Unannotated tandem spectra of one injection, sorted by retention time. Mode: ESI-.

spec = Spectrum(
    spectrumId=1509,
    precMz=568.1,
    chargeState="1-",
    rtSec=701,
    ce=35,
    mass_to_charge=[347.9, 521.9, 207.0, 522.8, 323.1, 349.0, 520.8, 484.4, 304.2, 499.8, 483.8, 324.9, 548.1, 477.9, 523.6, 416.5, 508.9, 401.9, 500.7, 530.7, 548.8, 524.4, 355.2, 482.7, 450.8, 431.7, 306.0, 519.8],
    height=[100, 35, 34, 10, 10, 9, 7, 7, 7, 6, 5, 5, 4, 4, 4, 4, 4, 4, 4, 3, 3, 3, 3, 3, 3, 2, 2, 2]
)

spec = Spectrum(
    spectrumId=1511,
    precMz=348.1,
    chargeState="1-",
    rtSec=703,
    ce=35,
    mass_to_charge=[207.0, 304.1, 290.9, 305.1, 278.9, 208.0, 302.8, 301.0, 280.9, 219.0, 221.0],
    height=[100, 98, 31, 7, 5, 4, 4, 3, 2, 1, 1]
)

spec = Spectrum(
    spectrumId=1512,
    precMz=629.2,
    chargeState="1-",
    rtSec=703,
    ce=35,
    mass_to_charge=[514.1, 513.0, 611.1, 515.1, 582.7, 581.7, 393.2, 509.1, 467.2, 261.1, 495.2, 584.9, 612.1, 560.7, 470.0, 544.7, 367.9, 394.2, 231.1, 583.9, 431.2, 593.2, 465.2, 456.3, 543.8, 448.3, 526.8, 499.8],
    height=[100, 47, 22, 19, 8, 6, 6, 5, 4, 4, 4, 4, 3, 3, 3, 3, 3, 3, 3, 2, 2, 2, 2, 2, 2, 2, 2, 2]
)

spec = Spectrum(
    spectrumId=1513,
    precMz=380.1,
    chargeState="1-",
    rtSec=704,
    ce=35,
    mass_to_charge=[302.1, 265.1, 303.0, 334.8, 218.9, 266.1, 361.0, 323.0, 305.9, 346.1, 321.0, 310.7, 312.0, 336.0, 312.8, 242.9, 217.0, 336.9, 294.5, 318.2, 155.8, 363.1, 332.9, 351.0, 352.9, 362.0, 282.9],
    height=[100, 34, 15, 14, 6, 5, 5, 4, 4, 4, 4, 3, 3, 3, 2, 2, 2, 2, 2, 2, 2, 1, 1, 1, 1, 1, 1]
)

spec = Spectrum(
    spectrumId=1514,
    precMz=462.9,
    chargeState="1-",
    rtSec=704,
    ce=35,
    mass_to_charge=[404.8, 405.8, 403.9, 306.1, 394.8, 403.1, 417.8, 416.8, 379.9, 219.0, 379.0, 416.0, 425.2, 221.0, 393.7, 160.9, 415.4, 432.0, 331.9, 167.0, 373.2, 396.0, 286.6, 348.1, 418.8, 302.1, 378.1, 375.9],
    height=[100, 18, 13, 10, 9, 8, 7, 6, 6, 5, 5, 5, 4, 4, 3, 3, 3, 3, 2, 2, 2, 2, 2, 2, 2, 2, 2, 1]
)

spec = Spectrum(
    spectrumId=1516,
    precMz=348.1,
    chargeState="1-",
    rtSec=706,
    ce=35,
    mass_to_charge=[207.0, 304.0, 290.8, 305.1, 278.9, 303.0, 208.0, 300.9, 280.8, 218.7, 301.9, 291.7, 220.9],
    height=[100, 91, 34, 8, 7, 6, 5, 5, 3, 2, 1, 1, 1]
)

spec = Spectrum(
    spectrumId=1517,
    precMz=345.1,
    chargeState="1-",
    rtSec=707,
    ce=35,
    mass_to_charge=[298.9, 300.0, 276.9, 178.9, 278.0],
    height=[100, 11, 5, 1, 1]
)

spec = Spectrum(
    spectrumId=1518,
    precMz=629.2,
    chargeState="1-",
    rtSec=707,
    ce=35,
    mass_to_charge=[514.1, 513.1, 611.0, 515.2, 582.8, 611.9, 581.7, 467.1, 583.7, 495.1, 470.1, 543.8, 509.1, 261.1, 393.2, 315.2, 333.1, 377.0, 545.7, 287.1, 394.2, 243.0, 585.9, 425.0, 560.9, 449.0, 231.2, 542.0],
    height=[100, 52, 28, 20, 8, 7, 5, 5, 5, 5, 4, 4, 4, 3, 3, 3, 3, 3, 2, 2, 2, 2, 2, 2, 2, 2, 2, 1]
)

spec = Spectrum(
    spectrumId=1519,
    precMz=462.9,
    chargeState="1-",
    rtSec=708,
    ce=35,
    mass_to_charge=[404.9, 404.1, 306.0, 403.1, 416.9, 405.8, 416.1, 380.0, 219.0, 417.9, 220.9, 394.9, 379.1, 162.9, 160.9, 415.5, 425.0, 394.1, 393.3, 307.3, 276.8, 445.1, 218.3, 446.1, 272.0, 298.8, 395.8, 348.8],
    height=[100, 20, 14, 13, 12, 11, 8, 6, 6, 6, 5, 4, 3, 3, 3, 3, 2, 2, 2, 2, 2, 1, 1, 1, 1, 1, 1, 1]
)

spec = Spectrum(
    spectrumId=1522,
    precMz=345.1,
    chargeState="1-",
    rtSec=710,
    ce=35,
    mass_to_charge=[299.0, 300.0, 276.8, 179.0, 298.1, 137.0, 328.0, 278.0, 285.9, 191.1, 275.9, 164.1],
    height=[100, 11, 7, 4, 2, 1, 1, 1, 1, 1, 1, 1]
)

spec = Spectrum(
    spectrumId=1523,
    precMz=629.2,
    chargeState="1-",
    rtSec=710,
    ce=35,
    mass_to_charge=[514.1, 513.1, 515.2, 611.2, 583.0, 581.6, 393.1, 495.1, 467.0, 612.1, 582.4, 333.3, 287.1, 584.1, 509.0, 261.2, 449.1, 559.9, 242.9, 463.0, 465.0, 468.1, 358.9, 470.0, 558.8, 586.0, 540.1, 189.1],
    height=[100, 53, 21, 19, 11, 7, 6, 6, 5, 5, 4, 4, 3, 3, 3, 3, 2, 2, 2, 2, 2, 2, 2, 2, 2, 2, 2, 2]
)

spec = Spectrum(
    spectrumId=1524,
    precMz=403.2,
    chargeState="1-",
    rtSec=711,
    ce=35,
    mass_to_charge=[179.1, 161.1, 385.0, 222.9, 222.0, 356.9, 334.9, 149.1, 356.0, 336.0, 220.9, 359.8, 370.0, 358.0, 386.2, 162.0, 333.9, 241.0, 180.2, 311.9, 358.8, 375.8, 367.1, 318.0, 143.0, 383.9, 276.9, 225.1],
    height=[100, 69, 32, 21, 18, 18, 16, 16, 13, 12, 12, 12, 10, 10, 9, 8, 8, 7, 7, 5, 5, 4, 4, 4, 4, 4, 3, 3]
)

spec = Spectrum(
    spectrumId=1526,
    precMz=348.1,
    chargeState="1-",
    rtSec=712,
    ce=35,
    mass_to_charge=[304.0, 207.0, 290.8, 305.1, 208.1, 278.9, 301.0, 281.0, 220.9, 219.0, 291.8],
    height=[100, 94, 27, 8, 6, 5, 2, 2, 2, 1, 1]
)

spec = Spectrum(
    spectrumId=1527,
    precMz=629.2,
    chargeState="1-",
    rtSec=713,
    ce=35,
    mass_to_charge=[514.1, 513.1, 611.1, 515.1, 583.0, 612.3, 495.1, 393.1, 509.1, 584.0, 467.0, 286.9, 394.1, 470.2, 543.8, 261.2, 581.9, 242.9, 496.3, 352.2, 560.8, 359.1, 448.8, 231.5, 333.2, 567.2, 377.0, 447.8],
    height=[100, 45, 23, 20, 9, 7, 7, 5, 4, 4, 4, 4, 4, 3, 3, 3, 3, 2, 2, 2, 2, 2, 2, 2, 2, 2, 2, 2]
)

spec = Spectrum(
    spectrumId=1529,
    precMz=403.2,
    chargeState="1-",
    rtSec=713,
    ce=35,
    mass_to_charge=[179.1, 161.0, 222.9, 385.1, 149.0, 334.8, 356.8, 335.8, 180.1, 357.8, 221.9, 220.9, 359.9, 316.7, 344.1, 241.0, 355.8, 386.0, 162.1, 384.1, 143.0, 319.9, 370.0, 276.2, 340.0, 187.1, 313.8, 336.8],
    height=[100, 73, 31, 24, 18, 15, 14, 11, 10, 10, 9, 8, 7, 7, 6, 6, 6, 6, 6, 5, 5, 4, 4, 4, 3, 3, 3, 3]
)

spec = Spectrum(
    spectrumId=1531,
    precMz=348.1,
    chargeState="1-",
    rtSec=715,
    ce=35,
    mass_to_charge=[206.9, 304.0, 290.8, 305.1, 302.8, 278.9, 208.0, 281.0, 187.1, 220.7, 279.9, 301.0, 218.9],
    height=[100, 99, 25, 7, 6, 5, 5, 3, 3, 2, 1, 1, 1]
)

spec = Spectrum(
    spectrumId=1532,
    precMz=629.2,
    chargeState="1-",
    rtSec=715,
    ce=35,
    mass_to_charge=[514.1, 513.1, 611.0, 515.2, 583.1, 581.9, 393.1, 584.1, 286.8, 612.0, 466.9, 495.0, 496.2, 470.2, 509.3, 492.0, 359.1, 407.9, 465.1, 394.1, 403.2, 543.4, 468.0, 609.4, 219.0, 243.1, 544.9, 471.1],
    height=[100, 46, 26, 19, 10, 8, 7, 5, 4, 4, 3, 3, 3, 3, 3, 3, 3, 2, 2, 2, 2, 2, 2, 2, 2, 2, 2, 2]
)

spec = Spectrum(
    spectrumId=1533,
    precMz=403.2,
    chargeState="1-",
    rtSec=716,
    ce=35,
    mass_to_charge=[179.1, 161.0, 385.1, 223.0, 149.1, 356.9, 241.1, 180.1, 357.8, 222.0, 335.9, 220.9, 162.2, 143.1, 334.8, 345.0, 195.1, 311.9, 318.9, 371.2, 359.3, 306.1, 386.0, 313.1, 355.8, 322.5, 317.0, 165.0],
    height=[100, 50, 25, 17, 13, 11, 10, 9, 9, 8, 8, 7, 7, 5, 5, 4, 4, 4, 4, 4, 3, 3, 3, 3, 3, 3, 3, 3]
)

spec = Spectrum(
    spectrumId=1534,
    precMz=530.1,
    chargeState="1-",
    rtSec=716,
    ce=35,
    mass_to_charge=[306.1, 512.0, 462.9, 460.7, 468.1, 482.7, 513.0, 483.9, 307.1, 347.9, 348.9, 484.9, 470.9, 253.9, 462.0, 272.1, 472.8, 444.0, 444.9, 469.9, 350.0, 468.9, 425.1, 365.9, 445.8, 223.0, 326.5, 364.9],
    height=[100, 86, 39, 32, 28, 24, 22, 21, 12, 12, 10, 9, 8, 8, 7, 7, 6, 6, 5, 4, 4, 4, 3, 3, 3, 3, 3, 3]
)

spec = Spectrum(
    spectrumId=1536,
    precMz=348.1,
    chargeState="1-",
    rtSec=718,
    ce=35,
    mass_to_charge=[304.0, 207.0, 290.8, 305.0, 303.1, 278.9, 208.1, 280.9, 219.0, 320.9, 187.1, 314.1, 301.9],
    height=[100, 97, 27, 8, 6, 6, 4, 3, 2, 1, 1, 1, 1]
)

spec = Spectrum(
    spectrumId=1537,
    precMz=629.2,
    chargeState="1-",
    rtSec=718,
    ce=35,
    mass_to_charge=[514.1, 513.0, 515.1, 611.1, 582.8, 393.2, 509.0, 612.2, 495.1, 467.0, 465.1, 584.1, 496.2, 470.0, 231.1, 530.1, 543.6, 261.0, 560.1, 333.1, 394.3, 581.8, 545.7, 377.1, 242.9, 470.9, 462.6, 586.0],
    height=[100, 51, 25, 24, 11, 8, 7, 6, 6, 4, 4, 3, 3, 3, 3, 2, 2, 2, 2, 2, 2, 2, 2, 2, 2, 2, 1, 1]
)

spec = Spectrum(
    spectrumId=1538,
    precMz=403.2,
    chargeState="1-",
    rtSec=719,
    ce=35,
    mass_to_charge=[179.1, 161.1, 385.0, 356.9, 221.8, 149.1, 222.9, 334.9, 220.9, 241.2, 358.1, 180.2, 162.1, 386.2, 343.7, 356.0, 345.0, 319.3, 143.0, 370.0, 359.9, 359.0, 316.6, 336.2, 314.2, 402.8, 163.0, 301.2],
    height=[100, 62, 29, 19, 19, 16, 13, 12, 10, 10, 10, 10, 8, 7, 6, 6, 5, 5, 4, 4, 4, 4, 4, 3, 3, 2, 2, 2]
)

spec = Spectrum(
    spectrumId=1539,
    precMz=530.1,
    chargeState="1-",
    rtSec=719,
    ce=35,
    mass_to_charge=[512.0, 306.0, 462.8, 460.9, 468.0, 482.8, 483.8, 484.8, 513.2, 347.9, 348.9, 350.0, 461.8, 470.8, 469.0, 307.1, 425.0, 460.3, 472.0, 486.0, 257.0, 272.0, 222.9, 481.6, 254.0, 444.0, 365.9, 473.0],
    height=[100, 94, 69, 41, 38, 26, 22, 21, 17, 14, 12, 12, 11, 10, 10, 9, 8, 7, 7, 7, 7, 7, 6, 6, 5, 5, 4, 3]
)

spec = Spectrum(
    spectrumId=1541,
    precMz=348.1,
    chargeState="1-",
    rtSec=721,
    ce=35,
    mass_to_charge=[207.0, 304.0, 290.9, 305.0, 278.9, 208.1, 303.0, 187.0, 281.0, 219.0, 300.9, 220.9, 292.1],
    height=[100, 98, 35, 10, 7, 6, 6, 3, 2, 1, 1, 1, 1]
)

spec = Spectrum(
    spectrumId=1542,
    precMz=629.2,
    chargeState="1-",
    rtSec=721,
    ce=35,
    mass_to_charge=[514.1, 513.1, 611.0, 515.1, 581.7, 583.8, 612.2, 495.1, 393.2, 509.1, 470.1, 582.8, 467.1, 260.8, 359.0, 471.1, 243.1, 558.9, 543.8, 231.1, 261.9, 560.9, 561.8, 567.1, 189.0, 524.5, 377.0, 559.8],
    height=[100, 38, 23, 22, 6, 6, 6, 6, 5, 4, 3, 3, 3, 3, 2, 2, 2, 2, 2, 1, 1, 1, 1, 1, 1, 1, 1, 1]
)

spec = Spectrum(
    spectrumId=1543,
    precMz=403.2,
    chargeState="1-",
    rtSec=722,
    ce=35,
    mass_to_charge=[179.1, 161.0, 385.0, 223.0, 180.2, 333.9, 149.1, 241.0, 386.1, 221.9, 162.1, 356.2, 357.0, 370.0, 359.7, 344.9, 335.7, 317.8, 358.5, 143.0, 383.8, 318.9, 335.0, 242.0, 251.0, 218.9, 220.7, 371.1],
    height=[100, 60, 26, 14, 12, 12, 11, 6, 6, 6, 6, 6, 5, 5, 5, 5, 4, 4, 4, 4, 4, 3, 3, 3, 3, 2, 2, 2]
)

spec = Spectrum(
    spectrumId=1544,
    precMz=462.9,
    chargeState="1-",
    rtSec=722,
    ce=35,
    mass_to_charge=[404.8, 405.8, 415.8, 403.2, 403.8, 416.8, 306.0, 218.9, 425.0, 395.0, 380.0, 221.0, 396.0, 161.0, 417.9, 163.0, 446.1, 276.9, 427.2, 444.0, 274.9, 379.0, 430.1, 331.7, 307.1, 444.8, 378.3, 432.0],
    height=[100, 15, 13, 11, 11, 10, 8, 7, 6, 5, 5, 4, 4, 4, 4, 3, 3, 2, 2, 2, 2, 2, 2, 2, 2, 2, 2, 1]
)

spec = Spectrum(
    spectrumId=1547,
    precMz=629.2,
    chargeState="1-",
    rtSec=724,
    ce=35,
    mass_to_charge=[514.0, 513.1, 611.0, 515.0, 393.1, 509.1, 612.0, 583.8, 582.8, 495.1, 260.9, 581.6, 470.1, 567.1, 394.3, 560.9, 315.4, 468.1, 544.2, 350.8, 424.7, 287.0, 359.1, 496.6, 585.8, 545.1, 510.2, 447.9],
    height=[100, 54, 25, 19, 8, 5, 5, 5, 4, 4, 4, 3, 3, 3, 3, 2, 2, 2, 2, 2, 2, 2, 2, 2, 2, 2, 2, 2]
)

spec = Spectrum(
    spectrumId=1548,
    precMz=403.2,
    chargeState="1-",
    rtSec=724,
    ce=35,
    mass_to_charge=[179.0, 161.1, 385.1, 149.0, 356.9, 222.8, 221.9, 143.1, 162.1, 334.1, 221.0, 370.1, 180.1, 335.9, 386.1, 360.0, 334.9, 344.9, 355.8, 346.2, 319.0, 370.9, 357.9, 383.6, 236.0, 241.0, 359.0, 323.0],
    height=[100, 66, 34, 26, 13, 10, 9, 7, 7, 7, 7, 6, 6, 5, 5, 5, 5, 5, 4, 4, 3, 3, 3, 3, 3, 3, 3, 2]
)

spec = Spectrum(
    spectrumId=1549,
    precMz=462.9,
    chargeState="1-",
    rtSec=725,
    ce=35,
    mass_to_charge=[404.8, 405.8, 403.8, 403.0, 415.7, 219.0, 417.7, 380.0, 395.0, 306.1, 425.1, 220.9, 416.9, 378.8, 393.9, 432.0, 299.1, 425.9, 276.9, 377.8, 418.6, 374.9, 427.1, 219.9, 296.8, 370.0, 444.8, 305.2],
    height=[100, 18, 17, 13, 10, 6, 6, 6, 6, 6, 5, 5, 5, 4, 4, 3, 2, 2, 2, 2, 2, 2, 2, 2, 1, 1, 1, 1]
)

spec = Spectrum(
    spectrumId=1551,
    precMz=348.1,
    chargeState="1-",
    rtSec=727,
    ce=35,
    mass_to_charge=[207.0, 304.0, 290.8, 305.0, 278.8, 302.8, 208.0, 187.0, 320.9, 281.0, 218.9],
    height=[100, 95, 31, 9, 7, 6, 4, 4, 2, 2, 1]
)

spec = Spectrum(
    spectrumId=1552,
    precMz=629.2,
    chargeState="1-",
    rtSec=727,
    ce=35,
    mass_to_charge=[514.1, 513.1, 611.0, 515.1, 393.0, 612.2, 495.0, 582.9, 467.4, 509.1, 581.7, 585.0, 470.2, 286.9, 544.2, 243.1, 273.2, 583.8, 261.1, 333.1, 560.0, 561.8, 471.1, 567.1, 352.0, 449.0, 377.0, 580.8],
    height=[100, 46, 19, 19, 7, 5, 5, 4, 4, 4, 3, 3, 3, 3, 3, 3, 2, 2, 2, 2, 2, 2, 2, 1, 1, 1, 1, 1]
)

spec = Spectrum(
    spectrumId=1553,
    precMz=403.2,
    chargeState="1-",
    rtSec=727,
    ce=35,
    mass_to_charge=[179.2, 161.0, 385.1, 149.0, 180.1, 356.8, 222.9, 162.1, 221.7, 335.0, 386.1, 143.0, 357.8, 241.1, 355.8, 371.0, 335.9, 359.8, 318.8, 150.1, 197.0, 305.1, 358.8, 123.1, 345.1, 316.2, 133.1, 240.5],
    height=[100, 85, 28, 13, 13, 11, 10, 9, 8, 8, 7, 7, 5, 4, 4, 4, 3, 3, 3, 3, 3, 2, 2, 2, 2, 2, 2, 2]
)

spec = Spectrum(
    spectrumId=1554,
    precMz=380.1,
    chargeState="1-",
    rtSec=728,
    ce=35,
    mass_to_charge=[302.1, 265.0, 303.2, 335.0, 218.9, 320.9, 361.0, 310.8, 322.9, 266.2, 297.0, 243.0, 336.0, 346.0, 295.0, 332.7, 336.9, 306.1, 312.9, 217.5, 363.1, 334.1, 243.6, 282.8, 311.9],
    height=[100, 34, 16, 11, 8, 6, 6, 5, 4, 4, 4, 4, 4, 3, 3, 3, 2, 2, 2, 2, 1, 1, 1, 1, 1]
)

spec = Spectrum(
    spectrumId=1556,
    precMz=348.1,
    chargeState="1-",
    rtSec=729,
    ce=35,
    mass_to_charge=[304.0, 206.9, 290.9, 305.1, 187.1, 279.0, 208.0, 280.9, 302.8, 218.9, 291.9, 220.7, 302.1, 314.0, 191.0, 288.8],
    height=[100, 90, 37, 10, 6, 6, 5, 4, 3, 2, 1, 1, 1, 1, 1, 1]
)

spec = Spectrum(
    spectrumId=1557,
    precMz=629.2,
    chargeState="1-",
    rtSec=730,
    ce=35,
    mass_to_charge=[514.1, 513.1, 611.1, 515.1, 393.1, 509.1, 612.1, 467.1, 582.6, 287.0, 583.6, 243.1, 333.1, 231.0, 470.1, 495.1, 496.1, 585.1, 407.6, 545.7, 261.1, 394.1, 567.2, 581.3, 448.3, 560.8, 315.1, 377.1],
    height=[100, 45, 22, 20, 8, 7, 6, 5, 5, 5, 4, 3, 3, 3, 3, 3, 2, 2, 2, 2, 2, 2, 2, 2, 2, 1, 1, 1]
)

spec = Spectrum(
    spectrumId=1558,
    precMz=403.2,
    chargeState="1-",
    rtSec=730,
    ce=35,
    mass_to_charge=[179.1, 161.1, 385.1, 149.1, 334.7, 180.2, 223.0, 222.0, 356.9, 162.1, 386.1, 143.0, 357.9, 197.2, 319.0, 358.8, 344.8, 356.1, 373.7, 220.7, 336.0, 327.3, 240.9, 133.1, 163.2, 365.8, 295.5, 359.8],
    height=[100, 52, 29, 17, 15, 10, 10, 9, 8, 7, 6, 5, 4, 4, 3, 3, 3, 3, 3, 3, 2, 2, 2, 2, 2, 2, 2, 2]
)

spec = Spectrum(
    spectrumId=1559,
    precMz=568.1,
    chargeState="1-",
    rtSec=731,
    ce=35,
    mass_to_charge=[348.0, 521.9, 207.0, 522.8, 521.1, 500.9, 548.8, 524.8, 304.1, 498.7, 523.8, 218.9, 324.8, 323.1, 531.0, 499.9, 482.9, 430.7, 549.8, 484.0, 459.0, 484.8, 432.9, 486.1, 532.1, 488.2, 509.0, 535.0],
    height=[100, 36, 30, 16, 14, 9, 9, 8, 8, 7, 7, 6, 6, 5, 5, 5, 5, 5, 4, 4, 4, 4, 4, 3, 3, 3, 3, 3]
)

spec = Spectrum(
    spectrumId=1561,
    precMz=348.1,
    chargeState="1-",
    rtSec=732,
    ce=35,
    mass_to_charge=[304.0, 206.9, 290.8, 304.9, 278.8, 187.1, 208.0, 303.1, 281.0, 288.8, 219.0, 221.0, 320.9, 301.9],
    height=[100, 92, 35, 8, 6, 5, 5, 5, 3, 1, 1, 1, 1, 1]
)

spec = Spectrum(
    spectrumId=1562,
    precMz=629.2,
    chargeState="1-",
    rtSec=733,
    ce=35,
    mass_to_charge=[514.0, 513.0, 515.1, 611.0, 495.1, 509.2, 393.2, 467.1, 612.0, 582.7, 287.0, 377.1, 333.2, 581.7, 584.0, 449.0, 261.0, 585.0, 560.5, 545.8, 468.1, 470.1, 242.9, 567.2, 585.8, 231.1, 305.2, 359.1],
    height=[100, 51, 26, 21, 6, 6, 6, 5, 4, 4, 3, 3, 3, 3, 3, 2, 2, 2, 2, 2, 2, 2, 2, 2, 1, 1, 1, 1]
)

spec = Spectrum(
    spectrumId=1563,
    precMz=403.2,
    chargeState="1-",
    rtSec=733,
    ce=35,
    mass_to_charge=[179.1, 161.1, 385.0, 149.2, 223.0, 180.1, 356.9, 334.9, 162.0, 143.0, 386.1, 359.0, 221.1, 357.9, 333.8, 355.9, 335.9, 123.1, 369.2, 369.9, 383.9, 219.0, 225.1, 311.9, 344.7, 343.7, 241.2, 342.7],
    height=[100, 57, 29, 15, 12, 12, 10, 9, 8, 7, 5, 4, 4, 4, 4, 3, 3, 3, 3, 3, 2, 2, 2, 2, 2, 2, 1, 1]
)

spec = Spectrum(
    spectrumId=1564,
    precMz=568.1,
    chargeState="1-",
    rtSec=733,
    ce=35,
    mass_to_charge=[347.8, 521.7, 207.1, 520.8, 508.8, 499.7, 304.2, 500.6, 522.9, 484.9, 416.7, 323.0, 218.8, 548.7, 358.9, 340.1, 510.8, 433.0, 484.0, 324.0, 325.1, 415.8, 479.0, 349.1, 476.7, 482.6, 460.8, 403.1],
    height=[100, 25, 22, 16, 15, 15, 13, 11, 9, 8, 7, 5, 5, 5, 5, 5, 5, 5, 5, 4, 4, 4, 4, 3, 3, 3, 3, 3]
)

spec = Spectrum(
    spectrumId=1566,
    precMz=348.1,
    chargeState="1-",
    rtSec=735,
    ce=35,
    mass_to_charge=[304.0, 207.0, 291.0, 305.1, 278.9, 208.1, 302.9, 187.0, 281.0, 219.0, 320.8],
    height=[100, 100, 36, 7, 7, 5, 5, 3, 2, 2, 1]
)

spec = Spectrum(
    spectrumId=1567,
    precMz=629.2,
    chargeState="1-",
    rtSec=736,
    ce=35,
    mass_to_charge=[514.0, 513.1, 611.1, 515.0, 467.0, 495.1, 393.2, 470.1, 582.7, 544.5, 612.1, 583.8, 231.2, 333.1, 509.1, 261.1, 287.1, 581.9, 431.0, 377.1, 585.5, 387.1, 545.6, 510.3, 567.0, 465.0, 559.8, 273.0],
    height=[100, 42, 21, 20, 8, 7, 5, 5, 4, 3, 3, 3, 3, 3, 3, 3, 2, 2, 2, 2, 2, 2, 2, 2, 2, 1, 1, 1]
)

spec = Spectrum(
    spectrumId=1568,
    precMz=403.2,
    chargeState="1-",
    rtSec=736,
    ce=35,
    mass_to_charge=[179.1, 161.1, 385.0, 149.0, 223.0, 386.1, 142.9, 180.1, 334.8, 162.0, 356.8, 222.0, 133.0, 241.1, 358.9, 357.8, 221.0, 370.0, 344.8, 355.9, 345.8, 333.8, 144.2, 336.0, 150.0, 283.9, 312.1, 123.1],
    height=[100, 54, 25, 20, 13, 9, 9, 7, 6, 5, 4, 4, 3, 3, 3, 3, 3, 3, 3, 3, 2, 2, 2, 1, 1, 1, 1, 1]
)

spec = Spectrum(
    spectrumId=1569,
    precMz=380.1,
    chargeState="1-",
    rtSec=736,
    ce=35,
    mass_to_charge=[302.1, 265.0, 303.1, 335.0, 310.8, 361.1, 321.0, 266.1, 218.9, 240.9, 332.9, 342.1, 323.1, 346.1, 306.0, 336.9, 307.1, 242.7, 201.2, 312.9, 345.4, 363.4, 344.1, 335.9, 311.9, 333.7, 343.3, 175.1],
    height=[100, 41, 27, 9, 8, 7, 7, 6, 5, 5, 4, 4, 3, 3, 3, 3, 3, 3, 3, 3, 2, 2, 2, 2, 2, 2, 2, 2]
)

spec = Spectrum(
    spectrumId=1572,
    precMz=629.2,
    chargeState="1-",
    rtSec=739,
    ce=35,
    mass_to_charge=[514.0, 513.0, 611.1, 515.1, 393.1, 509.0, 612.1, 495.1, 582.7, 581.9, 287.0, 467.1, 231.1, 470.1, 377.2, 583.9, 560.6, 261.0, 243.0, 359.0, 561.6, 394.1, 584.9, 466.3, 544.9, 572.2, 456.2, 449.1],
    height=[100, 43, 19, 15, 7, 7, 6, 5, 3, 3, 3, 3, 3, 2, 2, 2, 2, 2, 2, 1, 1, 1, 1, 1, 1, 1, 1, 1]
)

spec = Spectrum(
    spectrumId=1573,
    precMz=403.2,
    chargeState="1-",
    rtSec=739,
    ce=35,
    mass_to_charge=[179.0, 161.0, 385.1, 149.1, 180.1, 222.9, 357.0, 334.9, 221.8, 162.2, 220.9, 241.1, 344.9, 197.0, 143.2, 358.0, 334.0, 386.1, 356.0, 358.8, 145.0, 318.7, 336.0, 150.1, 359.6, 370.9, 133.0, 382.4],
    height=[100, 71, 31, 19, 14, 9, 8, 8, 6, 6, 5, 5, 5, 5, 4, 4, 4, 4, 3, 3, 2, 2, 2, 2, 2, 2, 2, 2]
)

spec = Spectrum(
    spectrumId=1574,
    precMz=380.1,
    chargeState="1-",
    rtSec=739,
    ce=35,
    mass_to_charge=[302.0, 265.0, 303.0, 334.9, 342.0, 344.0, 310.7, 218.9, 320.9, 266.2, 332.8, 243.0, 336.9, 238.0, 336.0, 323.0, 361.1, 346.1, 306.0, 341.1, 343.1, 345.4, 296.7, 242.4, 312.3, 313.0, 361.8, 363.4],
    height=[100, 39, 13, 10, 8, 7, 6, 5, 5, 4, 4, 4, 4, 3, 3, 3, 3, 2, 2, 2, 2, 2, 2, 1, 1, 1, 1, 1]
)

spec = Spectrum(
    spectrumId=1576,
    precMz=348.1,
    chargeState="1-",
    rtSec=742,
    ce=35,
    mass_to_charge=[304.0, 207.0, 290.8, 305.1, 278.9, 208.1, 302.8, 281.0, 218.8, 301.0, 220.9, 264.7, 291.8, 289.0],
    height=[100, 99, 35, 8, 8, 8, 4, 2, 2, 2, 1, 1, 1, 1]
)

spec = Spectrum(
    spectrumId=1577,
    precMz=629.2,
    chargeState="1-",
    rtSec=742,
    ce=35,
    mass_to_charge=[514.1, 513.1, 611.1, 515.1, 612.1, 393.0, 466.8, 509.2, 470.2, 582.7, 581.4, 583.6, 287.0, 495.1, 544.2, 377.1, 315.1, 359.1, 242.9, 496.2, 333.1, 449.0, 394.1, 585.1, 560.4, 460.9, 448.2],
    height=[100, 43, 23, 18, 7, 6, 4, 4, 4, 4, 3, 3, 3, 3, 3, 3, 2, 2, 2, 1, 1, 1, 1, 1, 1, 1, 1]
)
